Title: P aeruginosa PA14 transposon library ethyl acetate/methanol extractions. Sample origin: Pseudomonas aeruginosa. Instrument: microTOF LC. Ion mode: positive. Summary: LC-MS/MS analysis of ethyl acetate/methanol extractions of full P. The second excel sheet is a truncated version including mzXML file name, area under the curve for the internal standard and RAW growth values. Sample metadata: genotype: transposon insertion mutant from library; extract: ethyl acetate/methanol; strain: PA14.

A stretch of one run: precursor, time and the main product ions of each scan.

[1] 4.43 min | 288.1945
{"mz": [158.060,159.068,160.072,162.054,172.075,175.062,183.068,184.075,185.082,186.085,188.070,198.091,286.181,288.197],
 "intensity": [6,46,9,16,14,15,8,17,6,13,7,20,46,100]}

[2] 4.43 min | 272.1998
{"mz": [159.068,160.071,168.080,172.076,173.081,184.075,185.081,186.088,198.092,199.096,270.186,272.202],
 "intensity": [53,7,4,23,5,24,19,7,5,2,56,100]}

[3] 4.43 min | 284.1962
{"mz": [158.059,159.067,162.055,172.075,175.063,176.070,183.068,184.075,185.081,186.059,198.091,212.107,226.123,240.139],
 "intensity": [23,56,27,23,24,11,33,74,14,26,100,16,18,18]}

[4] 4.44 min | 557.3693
{"mz": [159.066,185.076,270.185,271.189,272.200,273.204,286.179,287.182,288.199,289.199],
 "intensity": [6,4,87,22,64,24,100,27,54,5]}

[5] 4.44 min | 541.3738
{"mz": [160.080,270.184,271.187,272.202],
 "intensity": [5,100,30,49]}

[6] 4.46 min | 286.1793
{"mz": [158.061,159.068,162.054,172.075,175.062,183.068,184.074,185.081,188.071,198.091,199.095,212.107,226.123,286.180],
 "intensity": [10,38,12,14,16,12,32,12,7,40,7,7,7,100]}

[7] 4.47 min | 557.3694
{"mz": [159.058,184.076,240.138,270.185,271.185,272.202,273.207,282.161,286.179,287.185,288.198,289.197,298.224,441.124],
 "intensity": [4,4,5,100,15,49,11,4,80,28,27,14,6,6]}

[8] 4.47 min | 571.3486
{"mz": [244.065,272.200,286.178,287.182,288.200,298.212,300.200,518.321],
 "intensity": [4,10,100,9,16,12,6,4]}

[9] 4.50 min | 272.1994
{"mz": [159.068,160.072,168.079,172.075,173.080,175.063,184.076,185.081,186.087,188.070,198.089,270.186,272.202],
 "intensity": [43,6,5,22,5,7,32,21,8,2,3,43,100]}

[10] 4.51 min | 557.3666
{"mz": [159.066,270.186,271.190,272.201,273.206,284.206,285.188,286.175,287.187,288.195,289.197,381.143,431.074,554.319],
 "intensity": [7,100,24,96,7,14,7,18,10,84,26,6,5,8]}

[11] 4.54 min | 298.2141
{"mz": [158.060,159.067,160.070,172.074,173.078,175.058,184.074,186.086,198.085,199.093,210.094,211.099,296.204,298.216],
 "intensity": [8,62,7,45,15,4,6,7,8,4,5,4,10,100]}

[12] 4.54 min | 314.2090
{"mz": [158.059,159.064,162.051,172.075,174.051,175.063,184.078,186.095,188.071,189.072,216.101,296.200,312.201,314.206],
 "intensity": [16,39,12,28,20,18,33,17,25,12,16,14,19,100]}

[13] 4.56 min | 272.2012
{"mz": [159.069,160.072,168.080,172.076,173.081,184.075,185.083,186.089,270.186,272.203],
 "intensity": [37,5,2,17,4,11,8,4,16,100]}

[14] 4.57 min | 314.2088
{"mz": [158.060,159.069,160.073,162.056,172.076,173.077,175.062,176.073,184.075,186.095,224.107,240.140,312.198,314.211],
 "intensity": [11,36,18,18,30,15,23,13,22,10,12,10,11,100]}

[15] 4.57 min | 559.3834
{"mz": [270.184,271.185,272.201,273.204,288.196,289.200],
 "intensity": [46,6,100,14,80,18]}

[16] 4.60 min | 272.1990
{"mz": [159.068,160.070,168.081,172.074,173.081,175.062,184.074,185.083,186.087,270.184,272.200],
 "intensity": [41,5,2,20,6,3,18,11,8,31,100]}

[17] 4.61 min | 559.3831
{"mz": [197.127,270.185,271.188,272.200,273.199,274.208,286.168,287.185,288.195,289.190,322.731,343.117,415.235,486.296],
 "intensity": [6,79,18,100,12,6,8,8,86,29,8,8,10,7]}

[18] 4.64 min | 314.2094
{"mz": [158.059,159.067,160.074,172.074,174.052,175.059,176.068,183.068,184.072,185.081,186.089,188.069,198.087,314.210],
 "intensity": [9,42,9,25,8,15,9,8,20,8,9,11,12,100]}

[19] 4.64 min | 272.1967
{"mz": [159.067,160.065,172.076,173.080,174.058,175.062,184.074,185.079,186.061,188.067,198.087,202.089,270.184,272.196],
 "intensity": [59,7,17,6,4,12,32,13,22,5,4,5,47,100]}

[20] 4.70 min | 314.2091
{"mz": [159.067,160.074,162.056,172.074,174.058,175.063,184.074,185.086,188.069,196.076,198.091,216.102,296.200,314.211],
 "intensity": [56,13,10,24,8,13,17,8,21,8,8,10,10,100]}

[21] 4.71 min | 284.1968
{"mz": [146.060,159.066,172.080,174.057,175.063,184.077,185.084,186.055,188.071,198.088,200.071,201.074,202.086,284.200],
 "intensity": [14,12,10,17,46,7,8,100,18,8,15,9,10,26]}

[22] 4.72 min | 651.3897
{"mz": [95.087,107.080,111.040,111.118,129.056,130.130,135.115,147.063,153.127,154.129,171.138,189.153,239.085,275.105],
 "intensity": [8,8,8,7,8,6,25,9,85,20,100,10,10,12]}

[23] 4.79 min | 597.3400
{"mz": [203.015,230.120,245.032,286.195,288.199,298.214,299.218,300.226,307.179,312.209,313.222,314.212,315.214,329.125],
 "intensity": [5,7,6,5,6,100,16,5,5,13,6,41,5,5]}

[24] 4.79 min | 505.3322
{"mz": [83.086,93.065,97.058,109.105,111.078,135.116,153.127,154.133,171.134,173.143,187.118,219.068,316.215,503.353],
 "intensity": [9,10,14,8,10,25,100,13,68,8,10,9,8,10]}

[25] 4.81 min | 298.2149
{"mz": [159.068,160.073,172.074,173.082,175.061,183.066,184.074,185.081,186.088,198.092,210.092,245.105,296.200,298.215],
 "intensity": [44,5,29,10,5,3,15,6,5,4,8,3,19,100]}

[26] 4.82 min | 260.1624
{"mz": [119.069,146.060,148.072,174.058,175.061,176.067,186.056,187.057,188.068,189.074,198.087,199.092,217.157,260.165],
 "intensity": [3,9,5,3,36,14,6,8,8,3,4,3,3,100]}

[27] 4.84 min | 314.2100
{"mz": [146.061,158.060,159.068,160.071,162.052,172.076,174.057,175.062,184.075,188.068,198.088,216.101,312.227,314.211],
 "intensity": [8,12,51,8,11,26,7,20,16,12,13,7,8,100]}

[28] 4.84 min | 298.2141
{"mz": [146.058,159.069,160.071,172.075,175.061,183.070,184.076,185.082,186.087,198.093,210.092,211.100,296.200,298.217],
 "intensity": [4,29,7,23,8,7,19,11,5,5,10,6,24,100]}

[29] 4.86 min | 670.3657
{"mz": [171.064,211.130,273.998,295.944,299.111,315.102,333.116,371.093,381.260,383.174,410.186,503.239,527.312,537.220],
 "intensity": [12,29,11,12,11,88,13,11,100,11,16,34,43,20]}

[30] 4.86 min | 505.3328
{"mz": [83.086,95.080,97.061,107.084,135.119,142.998,147.004,153.125,154.129,171.137,172.138,367.187,445.217,460.353],
 "intensity": [6,10,5,9,19,6,5,100,15,51,7,5,5,5]}

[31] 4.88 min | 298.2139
{"mz": [146.065,159.066,160.074,168.082,172.074,173.084,175.062,184.075,185.080,186.087,198.090,226.124,296.200,298.215],
 "intensity": [2,34,4,3,22,8,3,20,13,4,4,3,8,100]}

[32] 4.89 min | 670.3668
{"mz": [153.125,201.012,239.087,271.127,288.197,289.163,315.104,357.198,381.259,391.163,453.187,503.242,504.231,527.310],
 "intensity": [9,9,8,9,15,9,41,15,100,11,9,27,8,13]}

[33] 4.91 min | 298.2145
{"mz": [159.067,160.073,166.069,168.084,172.075,173.080,175.060,184.076,185.083,186.088,187.092,197.089,296.200,298.218],
 "intensity": [25,4,2,3,12,4,2,22,19,3,2,2,4,100]}

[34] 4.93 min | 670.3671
{"mz": [83.051,147.066,153.125,171.139,211.128,245.096,315.103,317.119,381.260,391.173,409.175,503.242,527.324,537.216],
 "intensity": [30,41,32,26,24,28,100,22,91,20,42,65,41,26]}

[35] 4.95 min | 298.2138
{"mz": [158.058,159.067,160.073,168.081,172.075,173.085,184.075,185.082,186.085,198.093,210.088,211.096,296.199,298.216],
 "intensity": [3,36,2,5,14,3,29,19,7,4,3,4,8,100]}

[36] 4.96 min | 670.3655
{"mz": [85.034,111.045,153.131,185.012,203.028,211.128,213.082,245.037,305.130,315.105,381.262,503.243,527.317,537.225],
 "intensity": [11,15,14,20,12,16,12,15,16,68,100,19,38,12]}

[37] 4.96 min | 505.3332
{"mz": [71.049,81.072,87.048,97.068,98.068,109.102,111.121,112.122,135.115,153.127,154.130,171.135,172.138,189.152],
 "intensity": [7,6,9,9,6,6,9,6,31,100,7,46,7,8]}

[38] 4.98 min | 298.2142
{"mz": [159.068,160.072,168.079,172.076,173.083,177.039,184.075,185.082,186.088,198.091,199.094,210.090,212.105,298.217],
 "intensity": [27,5,4,12,2,2,21,18,6,4,1,2,2,100]}

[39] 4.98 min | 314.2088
{"mz": [146.059,159.068,162.053,172.074,174.053,175.062,176.065,184.074,186.084,188.070,198.090,240.138,312.225,314.211],
 "intensity": [8,24,11,7,6,25,5,9,9,8,12,4,13,100]}

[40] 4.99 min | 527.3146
{"mz": [196.100,211.128,212.133,230.158,234.228,248.034,357.186,358.187,366.332,381.261,382.263,480.285,515.538,527.316],
 "intensity": [7,50,5,6,5,5,74,15,6,58,11,6,10,100]}

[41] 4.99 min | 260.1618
{"mz": [130.064,131.070,147.068,148.072,158.054,174.050,175.062,176.064,181.065,186.053,188.071,228.103,258.143,260.164],
 "intensity": [4,4,12,3,3,6,31,10,6,3,5,4,7,100]}

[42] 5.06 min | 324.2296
{"mz": [92.053,159.066,172.073,183.068,184.073,185.081,186.091,192.042,197.083,198.091,199.098,212.105,237.105,324.231],
 "intensity": [8,29,56,9,53,9,16,8,9,32,13,13,9,100]}

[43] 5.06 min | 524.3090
{"mz": [92.053,129.049,139.001,153.128,171.134,211.130,214.097,237.115,269.950,329.126,357.192,376.243,381.261,522.800],
 "intensity": [12,13,12,26,23,59,13,14,11,12,42,11,100,12]}

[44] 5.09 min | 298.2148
{"mz": [159.069,160.070,168.081,172.076,173.084,184.075,185.082,186.089,198.089,298.216],
 "intensity": [21,2,3,13,2,26,15,5,8,100]}

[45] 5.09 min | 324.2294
{"mz": [145.055,146.062,159.068,160.071,172.073,183.067,184.074,185.085,186.087,198.089,199.097,202.107,226.125,324.229],
 "intensity": [6,6,36,11,45,14,26,19,6,38,8,8,6,100]}

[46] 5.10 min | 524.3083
{"mz": [82.072,85.028,153.129,187.063,211.126,212.133,244.064,245.034,245.101,269.105,290.085,305.122,357.189,381.256],
 "intensity": [14,19,17,27,100,14,16,16,18,16,15,16,63,83]}

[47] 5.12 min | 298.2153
{"mz": [159.068,160.074,168.079,172.075,173.081,184.076,185.082,186.089,198.092,298.217],
 "intensity": [27,3,5,16,3,31,21,6,3,100]}

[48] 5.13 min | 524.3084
{"mz": [85.029,141.023,153.131,171.136,211.130,227.093,263.114,300.223,305.133,331.148,357.186,381.258,397.266,433.247],
 "intensity": [14,15,16,49,77,32,21,14,20,15,83,100,15,21]}

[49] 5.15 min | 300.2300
{"mz": [159.067,160.073,168.079,172.074,173.077,184.075,185.080,186.087,298.215,300.232],
 "intensity": [31,3,2,16,3,11,5,3,26,100]}

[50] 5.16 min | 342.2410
{"mz": [159.064,160.072,172.073,173.084,176.075,183.076,184.075,188.070,198.092,200.109,238.124,324.231,340.226,342.241],
 "intensity": [32,9,40,14,13,12,19,9,15,11,14,13,35,100]}

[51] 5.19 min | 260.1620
{"mz": [84.047,118.063,134.056,146.066,147.065,159.077,175.062,176.070,186.053,201.067,202.096,214.143,258.151,260.164],
 "intensity": [3,2,4,3,6,3,32,4,5,2,4,4,6,100]}

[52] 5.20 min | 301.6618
{"mz": [105.062,132.042,159.067,168.056,170.053,171.036,172.070,173.080,175.064,184.071,185.084,245.102,286.179,299.353],
 "intensity": [13,21,67,18,20,14,31,16,100,15,13,29,32,14]}

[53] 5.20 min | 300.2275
{"mz": [159.067,162.054,172.072,173.082,184.097,185.083,188.061,203.051,212.998,245.106,286.179,298.216,298.339,300.229],
 "intensity": [21,6,30,14,7,16,6,10,5,6,9,96,8,100]}

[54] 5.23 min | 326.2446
{"mz": [159.071,160.077,172.075,173.079,184.076,185.079,186.088,190.031,198.090,199.097,200.106,224.107,324.233,326.249],
 "intensity": [14,10,33,7,32,9,6,6,25,6,4,7,54,100]}

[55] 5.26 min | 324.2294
{"mz": [159.069,160.075,172.074,173.078,183.073,184.075,185.083,186.091,198.093,199.095,210.091,225.108,238.127,324.232],
 "intensity": [22,7,40,5,7,19,14,9,23,18,4,3,3,100]}

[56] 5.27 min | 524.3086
{"mz": [153.125,171.136,211.129,245.113,263.042,291.118,305.129,311.102,353.012,357.189,381.262,409.173,415.249,445.271],
 "intensity": [13,18,47,8,13,8,23,9,8,61,100,9,17,9]}

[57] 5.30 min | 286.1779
{"mz": [146.059,147.068,174.054,175.064,178.127,186.054,187.058,188.070,189.075,200.073,201.091,229.125,269.166,286.179],
 "intensity": [15,5,8,34,3,57,7,13,9,4,3,3,3,100]}

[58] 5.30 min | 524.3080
{"mz": [187.056,209.094,211.130,219.021,227.097,263.117,287.118,305.133,331.146,335.136,355.214,357.192,381.260,382.264],
 "intensity": [16,11,48,11,11,26,10,11,11,10,13,65,100,14]}

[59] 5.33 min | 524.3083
{"mz": [66.983,70.069,153.124,171.139,191.017,201.004,211.128,245.027,263.112,287.118,305.129,357.189,381.256,415.243],
 "intensity": [7,7,17,11,14,6,55,8,10,10,15,45,100,11]}

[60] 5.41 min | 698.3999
{"mz": [85.026,129.056,153.051,171.139,181.152,288.762,289.055,315.105,391.170,409.293,503.242,555.354,556.346,613.428],
 "intensity": [14,15,18,12,15,13,16,100,13,89,38,66,14,14]}

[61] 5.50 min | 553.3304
{"mz": [85.026,181.168,187.052,211.134,239.163,241.136,282.096,357.191,358.192,407.275,408.270,409.287,410.289,553.334],
 "intensity": [6,7,10,56,11,6,6,58,10,45,6,25,11,100]}

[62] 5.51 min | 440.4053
{"mz": [111.118,140.071,257.223,269.082,283.266,284.263,300.279,301.298,340.320,341.323,384.336,422.319,437.184,440.409],
 "intensity": [9,7,9,7,54,8,27,15,100,15,7,8,8,28]}

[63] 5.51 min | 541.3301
{"mz": [123.116,211.127,225.146,244.165,260.155,284.166,340.317,357.185,371.201,381.293,395.270,396.276,482.285,541.331],
 "intensity": [11,18,25,12,10,12,63,28,40,10,50,25,11,100]}

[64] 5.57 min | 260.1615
{"mz": [95.018,130.057,133.055,147.064,158.055,167.042,175.063,186.057,188.068,190.077,202.135,221.064,244.175,260.163],
 "intensity": [5,6,5,10,4,5,39,5,7,5,7,5,6,100]}

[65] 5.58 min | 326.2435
{"mz": [85.026,98.975,146.034,159.067,172.073,180.046,184.076,185.079,190.032,203.024,215.059,221.095,245.122,271.110],
 "intensity": [26,29,27,89,100,41,49,46,55,25,27,29,24,25]}

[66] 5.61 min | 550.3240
{"mz": [169.049,171.136,177.009,182.991,211.128,242.127,245.042,268.152,271.123,281.134,305.123,357.189,407.275,535.332],
 "intensity": [13,10,18,12,100,12,11,11,11,12,10,78,98,15]}

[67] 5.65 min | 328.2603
{"mz": [91.053,109.098,129.071,159.068,172.068,184.074,185.075,188.070,190.029,229.106,235.136,245.099,326.244,328.262],
 "intensity": [8,8,8,17,16,13,23,8,9,10,9,10,84,100]}

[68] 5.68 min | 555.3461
{"mz": [187.051,211.126,220.817,239.159,295.692,357.189,358.177,385.223,386.232,409.296,410.296,537.348,553.349,555.347],
 "intensity": [13,28,8,16,7,39,7,31,8,78,9,10,11,100]}

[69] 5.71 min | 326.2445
{"mz": [91.049,128.051,159.070,172.074,184.076,185.080,198.095,213.034,227.089,256.164,263.113,285.058,305.115,326.246],
 "intensity": [6,6,24,21,24,26,10,6,7,8,9,6,9,100]}

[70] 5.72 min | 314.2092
{"mz": [109.105,146.060,159.065,175.062,176.065,177.005,178.028,186.056,188.070,236.095,296.324,311.258,312.356,314.206],
 "intensity": [10,20,18,73,9,11,10,41,43,11,11,12,23,100]}

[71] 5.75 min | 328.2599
{"mz": [105.042,153.125,165.094,172.066,209.080,213.073,217.068,235.038,245.105,255.118,263.113,274.142,326.249,328.260],
 "intensity": [7,7,7,8,11,9,10,7,11,7,12,15,26,100]}

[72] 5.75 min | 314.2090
{"mz": [72.078,127.108,147.065,174.054,175.060,176.068,186.055,188.070,189.089,199.119,200.101,312.181,312.357,314.207],
 "intensity": [10,10,10,11,55,17,19,52,14,9,11,31,48,100]}

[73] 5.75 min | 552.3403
{"mz": [125.125,169.049,187.054,211.128,232.096,239.153,287.074,323.109,357.189,385.217,409.287,410.292,443.250,550.288],
 "intensity": [17,36,31,66,16,22,29,17,53,25,100,22,16,16]}

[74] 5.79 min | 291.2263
{"mz": [119.076,147.060,148.057,150.096,157.046,175.062,177.073,179.101,180.124,187.084,188.068,210.096,288.200,289.198],
 "intensity": [9,14,7,7,9,37,9,15,9,9,15,8,31,100]}

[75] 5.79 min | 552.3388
{"mz": [153.125,171.136,211.129,221.026,239.157,270.181,282.118,286.181,289.272,340.317,357.189,385.214,409.298,411.202],
 "intensity": [32,19,53,19,19,19,21,20,20,35,77,53,100,28]}

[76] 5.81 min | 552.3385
{"mz": [153.127,171.136,181.161,201.008,211.131,239.161,263.044,273.144,331.146,357.189,385.218,409.291,443.276,461.287],
 "intensity": [11,19,16,10,51,72,13,9,9,45,28,100,9,12]}

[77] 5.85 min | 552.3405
{"mz": [173.009,203.093,209.035,211.131,239.162,245.035,298.351,340.324,341.330,357.186,385.216,409.292,410.295,425.249],
 "intensity": [11,13,11,58,31,16,12,43,13,100,59,93,11,16]}

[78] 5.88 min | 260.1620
{"mz": [104.052,147.062,174.050,175.063,176.060,182.191,186.074,188.071,189.077,190.069,217.121,230.159,258.146,260.165],
 "intensity": [6,8,5,64,9,5,7,18,6,6,10,6,13,100]}

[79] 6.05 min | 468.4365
{"mz": [102.090,129.093,137.137,190.148,207.132,227.085,245.172,311.294,312.301,328.322,330.334,368.351,369.354,468.443],
 "intensity": [23,7,5,5,6,6,6,100,11,11,6,87,18,58]}

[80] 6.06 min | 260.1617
{"mz": [147.070,159.071,162.058,169.074,175.064,176.074,186.057,187.049,188.077,189.071,190.078,202.074,258.151,260.162],
 "intensity": [12,8,6,6,59,5,6,6,7,9,5,9,9,100]}

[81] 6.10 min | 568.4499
{"mz": [82.073,102.092,123.117,225.143,239.164,270.193,286.189,311.296,312.296,368.357,369.356,370.354,547.962,568.452],
 "intensity": [13,20,13,17,20,13,18,29,13,100,70,13,12,19]}

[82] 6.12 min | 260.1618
{"mz": [81.071,146.063,147.062,159.065,160.072,174.050,175.064,186.049,187.058,188.067,201.076,214.125,258.145,260.164],
 "intensity": [5,9,5,7,6,8,41,11,5,8,3,4,17,100]}

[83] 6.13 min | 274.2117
{"mz": [132.042,159.067,174.092,175.066,188.070,189.077,200.065,230.149,251.924,258.187,259.187,270.171,272.199,274.213],
 "intensity": [13,31,11,15,11,12,13,10,10,43,19,12,88,100]}

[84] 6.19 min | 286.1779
{"mz": [147.068,148.041,158.062,159.065,169.058,174.053,175.061,176.063,186.054,188.073,197.074,200.071,216.097,286.181],
 "intensity": [10,6,7,12,6,13,33,10,46,16,6,6,6,100]}

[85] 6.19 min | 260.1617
{"mz": [118.070,131.070,146.055,147.066,159.063,170.062,175.062,176.067,186.055,187.066,188.075,202.081,252.947,258.144],
 "intensity": [8,9,15,16,17,11,100,33,21,9,13,8,9,8]}

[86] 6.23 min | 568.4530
{"mz": [102.085,123.116,172.080,186.048,214.079,270.182,286.184,287.184,311.296,312.216,368.349,369.345,412.281,565.300],
 "intensity": [14,14,11,14,13,13,19,11,52,11,100,21,11,11]}

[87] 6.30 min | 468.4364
{"mz": [199.137,267.276,295.144,311.296,312.292,313.304,328.318,330.341,368.350,369.351,371.118,413.384,432.359,468.443],
 "intensity": [9,9,7,85,19,9,33,9,100,51,9,9,8,35]}

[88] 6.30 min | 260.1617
{"mz": [142.062,146.055,147.062,159.062,172.079,175.065,176.063,186.065,188.070,189.077,198.077,199.092,258.140,260.164],
 "intensity": [5,4,7,4,5,43,6,7,13,4,3,3,5,100]}

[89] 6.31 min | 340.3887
{"mz": [135.114,145.048,160.040,176.082,184.114,228.103,240.236,325.371,338.270,340.390],
 "intensity": [5,7,6,6,7,7,15,5,7,100]}

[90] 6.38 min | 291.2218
{"mz": [146.063,147.068,162.070,172.088,175.065,185.067,187.101,188.070,197.065,225.100,245.182,272.270,288.204,289.199],
 "intensity": [6,15,8,11,16,7,9,8,8,10,7,10,52,100]}

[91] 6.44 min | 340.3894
{"mz": [135.121,187.058,189.077,256.855,272.165,313.219,324.360,331.218,340.393],
 "intensity": [6,6,5,6,8,5,5,7,100]}
